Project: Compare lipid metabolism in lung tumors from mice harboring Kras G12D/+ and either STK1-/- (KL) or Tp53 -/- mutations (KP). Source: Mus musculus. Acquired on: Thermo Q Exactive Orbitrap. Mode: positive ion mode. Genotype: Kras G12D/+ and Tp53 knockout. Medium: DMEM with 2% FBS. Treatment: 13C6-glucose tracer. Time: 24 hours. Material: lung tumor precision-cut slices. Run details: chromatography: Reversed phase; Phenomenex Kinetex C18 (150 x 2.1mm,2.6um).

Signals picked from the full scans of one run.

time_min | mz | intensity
11.56 | 582.543 | 3.5e6
11.56 | 865.578 | 3.2e6
11.56 | 1462.082 | 3.0e6
11.56 | 882.605 | 3.0e6
11.56 | 868.588 | 1.8e6
11.56 | 1470.108 | 1.6e6
11.56 | 1429.171 | 1.5e6
11.56 | 1563.107 | 1.2e6
11.56 | 810.599 | 8.4e5
11.56 | 538.518 | 7.4e5
11.56 | 1486.082 | 3.8e6
11.56 | 688.580 | 2.9e6
11.56 | 791.589 | 1.9e6
11.56 | 790.585 | 1.7e6
11.56 | 1496.117 | 1.6e6
11.56 | 1501.136 | 1.5e6
11.56 | 885.614 | 1.2e6
11.56 | 777.546 | 8.7e5
11.56 | 763.575 | 7.8e5
11.57 | 1490.098 | 3.2e6
11.57 | 520.508 | 1.8e6
11.58 | 729.522 | 3.7e6
11.58 | 797.609 | 1.3e6
11.58 | 789.582 | 1.3e6
11.58 | 788.579 | 1.2e6
11.58 | 702.579 | 9.1e5
11.58 | 978.758 | 6.5e5
11.58 | 826.558 | 5.2e5
11.59 | 1487.085 | 3.7e6
11.59 | 793.595 | 1.9e6
11.59 | 1536.098 | 1.7e6
11.59 | 812.521 | 1.6e6
11.59 | 1500.132 | 1.4e6
11.59 | 1497.123 | 1.3e6
11.59 | 815.531 | 1.1e6
11.59 | 765.582 | 1.1e6
11.59 | 1436.066 | 1.0e6
11.59 | 886.618 | 1.0e6
11.59 | 1444.036 | 7.4e5
11.59 | 702.561 | 6.6e5
11.59 | 1459.225 | 6.6e5
11.59 | 1544.126 | 6.0e5
11.60 | 792.592 | 1.5e6
11.60 | 744.493 | 1.2e6
11.60 | 1518.071 | 6.4e5
11.60 | 1447.099 | 5.7e5
11.62 | 536.165 | 3.0e6
11.62 | 731.527 | 2.5e6
11.62 | 740.511 | 2.3e6
11.62 | 1451.197 | 1.7e6
11.62 | 538.162 | 1.1e6
11.62 | 1451.086 | 1.0e6
11.62 | 860.312 | 1.0e6
11.62 | 1448.049 | 9.9e5
11.62 | 766.591 | 9.5e5
11.62 | 1474.075 | 5.2e5
11.63 | 768.552 | 5.7e6
11.63 | 741.515 | 5.2e6
11.63 | 932.621 | 4.6e6
11.63 | 720.495 | 4.1e6
11.63 | 915.594 | 3.9e6
11.63 | 771.562 | 3.6e6
11.63 | 791.532 | 3.6e6
11.63 | 738.540 | 3.4e6
11.63 | 512.196 | 2.3e6
11.63 | 814.983 | 2.2e6
11.63 | 747.535 | 1.3e6
11.63 | 1522.130 | 1.3e6
11.63 | 1263.829 | 1.1e6
11.63 | 753.555 | 8.1e5
11.63 | 1458.221 | 8.0e5
11.63 | 736.545 | 7.8e5
11.63 | 1775.016 | 7.5e5
11.63 | 1521.085 | 5.9e5
11.63 | 658.575 | 2.8e6
11.63 | 1512.099 | 2.5e6
11.63 | 888.012 | 1.8e6
11.63 | 670.479 | 9.5e5
11.63 | 1437.070 | 8.1e5
11.64 | 664.490 | 4.1e6
11.64 | 794.588 | 3.6e6
11.64 | 736.583 | 3.3e6
11.64 | 657.234 | 2.8e6
11.64 | 777.563 | 1.9e6
11.64 | 676.528 | 1.1e6
11.64 | 1453.094 | 1.0e6
11.64 | 1508.164 | 5.1e5
11.65 | 1502.141 | 1.6e6
11.65 | 781.573 | 1.5e6
11.65 | 748.547 | 1.5e6
11.65 | 721.546 | 1.4e6
11.65 | 769.597 | 1.1e6
11.65 | 768.592 | 8.9e5
11.65 | 1526.147 | 8.4e5
11.65 | 773.610 | 7.9e5
11.65 | 620.599 | 6.1e5
11.65 | 751.548 | 5.8e5
11.65 | 604.537 | 5.5e5
11.65 | 850.557 | 5.2e5
11.66 | 1491.107 | 4.8e6
11.66 | 1488.097 | 3.0e6
11.66 | 641.302 | 2.8e6
11.66 | 800.610 | 2.2e6
11.66 | 667.500 | 1.6e6
11.66 | 972.733 | 1.4e6
11.66 | 815.485 | 1.3e6
11.66 | 1628.959 | 1.1e6
11.66 | 726.506 | 1.1e6
11.66 | 702.507 | 9.0e5
11.66 | 797.599 | 7.3e5
11.66 | 766.593 | 7.3e5
11.66 | 1592.140 | 7.2e5
11.66 | 630.543 | 6.0e5
11.66 | 857.636 | 5.4e5
11.67 | 768.535 | 2.6e6
11.67 | 795.592 | 1.5e6
11.67 | 880.585 | 1.1e6
11.67 | 864.573 | 1.0e6
11.67 | 1648.444 | 8.4e5
11.67 | 692.521 | 5.7e5
11.67 | 700.526 | 5.7e5
11.68 | 1447.114 | 3.6e6
11.68 | 631.565 | 2.9e6
11.68 | 672.495 | 2.0e6
11.68 | 607.556 | 1.9e6
11.68 | 524.530 | 1.4e6
11.68 | 1465.174 | 1.3e6
11.68 | 542.541 | 1.2e6
11.68 | 826.557 | 9.8e5
11.68 | 678.543 | 9.6e5
11.68 | 658.237 | 9.6e5
11.68 | 831.590 | 6.0e5
11.68 | 763.508 | 5.1e5
11.68 | 798.564 | 4.9e5
11.69 | 518.492 | 5.7e6
11.69 | 908.621 | 1.8e6
11.69 | 891.594 | 1.2e6
11.69 | 634.575 | 1.1e6
11.69 | 1431.054 | 7.1e5
11.69 | 894.603 | 5.5e5
11.70 | 743.531 | 4.8e6
11.70 | 536.503 | 4.6e6
11.70 | 1518.126 | 3.8e6
11.70 | 519.495 | 3.2e6
11.70 | 714.542 | 2.2e6
11.70 | 1472.064 | 7.6e5
11.70 | 1580.107 | 7.1e5
11.70 | 838.596 | 4.6e5
11.70 | 788.557 | 7.3e5
11.70 | 802.596 | 7.1e5
11.70 | 804.605 | 6.9e5
11.70 | 1471.194 | 5.3e5
11.71 | 763.656 | 4.9e6
11.71 | 741.525 | 3.7e6
11.71 | 1448.116 | 3.4e6
11.71 | 1435.119 | 2.4e6
11.71 | 1545.088 | 8.1e5
11.71 | 1566.129 | 6.3e5
11.72 | 698.512 | 5.4e6
11.72 | 715.546 | 1.2e6
11.72 | 1428.040 | 1.1e6
11.72 | 1473.068 | 8.0e5
11.73 | 770.509 | 1.0e6
11.74 | 1522.102 | 4.1e6
11.74 | 716.557 | 3.1e6
11.74 | 1425.062 | 2.2e6
11.74 | 713.617 | 2.2e6
11.74 | 707.564 | 8.6e5
11.74 | 1430.055 | 5.5e5
11.75 | 1422.051 | 3.5e6
11.75 | 746.511 | 2.1e6
11.75 | 703.549 | 1.5e6
11.75 | 549.487 | 1.3e6
11.75 | 718.633 | 1.1e6
11.75 | 1427.067 | 6.8e5
11.75 | 559.492 | 6.1e5
11.76 | 797.579 | 2.0e6
11.76 | 704.522 | 1.1e6
11.76 | 796.578 | 9.4e5
11.76 | 701.559 | 6.2e5
11.76 | 1535.145 | 5.8e5
11.77 | 773.578 | 2.4e6
11.77 | 702.545 | 2.0e6
11.77 | 701.543 | 2.0e6
11.77 | 715.623 | 1.7e6
11.77 | 769.584 | 6.4e5
11.77 | 770.569 | 3.5e6
11.77 | 856.583 | 1.9e6
11.77 | 859.594 | 1.8e6
11.77 | 762.599 | 1.7e6
11.77 | 700.539 | 1.3e6
11.77 | 1648.445 | 1.3e6
11.77 | 714.620 | 1.0e6
11.77 | 1480.057 | 8.1e5
11.77 | 605.518 | 5.6e5
11.78 | 531.461 | 1.3e6
11.78 | 719.638 | 1.2e6
11.78 | 798.583 | 9.1e5
11.78 | 1650.446 | 8.8e5
11.78 | 698.532 | 8.3e5
